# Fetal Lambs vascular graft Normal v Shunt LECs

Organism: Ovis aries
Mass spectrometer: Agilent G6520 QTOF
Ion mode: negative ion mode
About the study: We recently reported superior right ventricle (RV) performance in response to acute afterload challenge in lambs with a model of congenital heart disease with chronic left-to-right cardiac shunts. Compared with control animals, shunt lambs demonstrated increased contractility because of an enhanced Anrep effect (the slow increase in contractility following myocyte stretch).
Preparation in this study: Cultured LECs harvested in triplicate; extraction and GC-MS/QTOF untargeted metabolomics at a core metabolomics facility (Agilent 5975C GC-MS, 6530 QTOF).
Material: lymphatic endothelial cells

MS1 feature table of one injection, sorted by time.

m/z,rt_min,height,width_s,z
1042.888,10.70,1.3e3,27,-
968.943,10.70,1.3e3,17,-
374.015,10.71,3.6e3,53,-
750.957,10.71,3.2e3,70,-
224.023,10.71,2.4e3,70,-
725.980,10.71,2.1e3,55,-
1008.959,10.71,1.9e3,47,-
390.100,10.71,1.7e3,22,-
272.958,10.71,1.3e3,28,-
823.945,10.71,1.3e3,24,-
896.912,10.71,1.3e3,31,-
308.100,10.73,4.4e3,15,-
672.981,10.73,2.4e3,27,-
210.035,10.73,2.3e3,10,-
990.904,10.73,1.9e3,63,-
894.901,10.73,1.9e3,62,-
1038.957,10.73,1.9e3,33,-
775.935,10.73,1.8e3,31,-
1006.925,10.73,1.5e3,65,-
688.948,10.73,1.5e3,17,-
572.944,10.73,1.4e3,31,-
221.851,10.73,1.4e3,41,-
674.952,10.73,1.3e3,37,-
939.920,10.73,1.3e3,21,-
886.928,10.73,1.3e3,27,-
695.952,10.73,1.3e3,21,-
756.944,10.73,1.3e3,22,-
308.098,10.75,4.5e3,22,-
411.990,10.75,2.8e3,87,-
242.966,10.75,2.2e3,93,-
924.926,10.75,2.2e3,62,-
657.995,10.75,2.1e3,61,-
1034.947,10.75,1.7e3,46,-
273.630,10.75,1.6e3,11,-
693.940,10.75,1.5e3,46,-
1048.917,10.75,1.5e3,24,-
798.918,10.75,1.4e3,14,-
809.933,10.75,1.3e3,10,-
874.966,10.76,3.4e3,48,-
654.950,10.76,2.5e3,49,-
918.918,10.76,1.2e3,25,-
169.011,10.78,1.7e3,21,-
789.939,10.78,1.6e3,69,-
812.911,10.78,1.5e3,29,-
716.936,10.78,1.3e3,15,-
626.941,10.78,1.3e3,38,-
764.971,10.80,4.5e3,66,-
217.004,10.80,2.3e3,52,-
683.970,10.80,1.9e3,32,-
640.948,10.80,1.5e3,28,-
913.945,10.80,1.4e3,19,-
730.915,10.80,1.3e3,28,-
740.965,10.80,1.3e3,8,-
792.966,10.81,4.2e3,67,-
300.957,10.81,2.4e3,17,-
292.012,10.81,2.2e3,19,-
772.913,10.81,2.1e3,6,-
707.943,10.81,1.8e3,38,-
173.105,10.81,1.6e3,21,-
946.945,10.81,1.4e3,11,-
914.928,10.81,1.4e3,41,-
872.917,10.81,1.2e3,35,-
816.933,10.83,3.7e3,71,-
970.984,10.83,3.3e3,22,-
942.952,10.83,2.1e3,47,-
143.107,10.83,2.0e3,86,-
702.007,10.83,1.6e3,8,-
1076.939,10.83,1.6e3,29,-
746.933,10.83,1.5e3,35,-
201.025,10.83,1.4e3,102,-
878.983,10.83,1.4e3,11,-
821.975,10.83,1.3e3,11,-
166.993,10.83,1.3e3,12,-
1058.892,10.83,1.3e3,47,-
912.949,10.85,3.7e3,65,-
922.907,10.85,2.0e3,51,-
765.970,10.85,1.7e3,7,-
1086.905,10.85,1.5e3,30,-
691.964,10.85,1.4e3,24,-
754.947,10.85,1.4e3,7,-
978.948,10.85,1.4e3,28,-
702.959,10.85,1.4e3,8,-
192.996,10.85,1.3e3,6,-
783.012,10.86,3.2e3,8,-
471.024,10.86,1.7e3,6,-
1048.927,10.86,1.5e3,33,-
962.912,10.86,1.3e3,43,-
802.942,10.88,3.8e3,67,-
248.994,10.88,3.1e3,42,-
864.974,10.88,1.8e3,10,-
1040.013,10.88,1.4e3,13,-
992.918,10.88,1.2e3,23,-
720.938,10.89,3.6e3,68,-
143.021,10.89,3.2e3,71,-
797.027,10.89,2.8e3,9,-
994.948,10.89,2.7e3,49,-
620.019,10.89,2.1e3,19,-
1062.930,10.89,1.8e3,22,-
235.004,10.89,1.7e3,19,-
244.966,10.89,1.6e3,76,-
